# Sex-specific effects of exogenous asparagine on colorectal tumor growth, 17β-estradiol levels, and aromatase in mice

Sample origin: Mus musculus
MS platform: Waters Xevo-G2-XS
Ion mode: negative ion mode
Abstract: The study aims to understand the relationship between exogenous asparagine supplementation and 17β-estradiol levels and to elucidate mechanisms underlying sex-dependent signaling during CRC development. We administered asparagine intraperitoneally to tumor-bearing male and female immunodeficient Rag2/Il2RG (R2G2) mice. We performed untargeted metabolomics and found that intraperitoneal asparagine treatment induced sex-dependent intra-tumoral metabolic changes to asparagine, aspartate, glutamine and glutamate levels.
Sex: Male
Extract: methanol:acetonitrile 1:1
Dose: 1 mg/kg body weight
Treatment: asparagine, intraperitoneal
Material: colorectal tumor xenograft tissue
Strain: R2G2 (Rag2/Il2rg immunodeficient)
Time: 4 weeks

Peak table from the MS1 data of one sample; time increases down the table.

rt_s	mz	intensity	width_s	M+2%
148	942.599	1.0e3	2	-
148	915.577	1.0e3	2	-
148	853.568	1.0e3	2	-
148	76.969	8.3e2	6	-
148	738.999	7.7e2	10	-
148	679.470	7.5e2	10	-
148	685.459	7.2e2	9	-
148	537.320	2.7e3	3	-
148	757.588	1.7e3	7	-
148	784.511	1.6e3	5	-
148	784.618	1.1e3	5	-
148	119.015	1.1e3	5	-
148	174.991	1.0e3	6	-
148	838.567	1.0e3	4	-
148	205.159	9.3e2	6	-
148	813.536	8.6e2	5	-
149	695.462	1.8e3	7	-
149	154.946	1.2e3	3	-
149	734.518	9.3e2	2	-
149	796.560	2.8e3	2	-
149	233.151	1.3e3	4	-
149	940.560	9.5e2	9	-
149	188.969	1.2e3	6	-
149	859.685	1.1e3	6	-
149	863.562	9.8e2	2	-
149	535.301	4.6e3	3	-
149	204.066	4.3e3	5	-
149	697.477	2.9e3	14	-
149	900.572	1.2e3	1	-
149	126.986	9.0e2	8	-
149	1058.622	8.2e2	3	-
150	948.590	4.6e3	4	-
150	758.527	1.8e3	5	-
150	265.147	1.7e3	8	-
150	1070.630	9.3e2	2	63
150	974.604	5.7e3	4	-
150	982.585	1.6e3	3	-
150	1008.587	1.5e3	4	-
150	1046.623	1.3e3	5	-
150	799.335	7.8e2	1	-
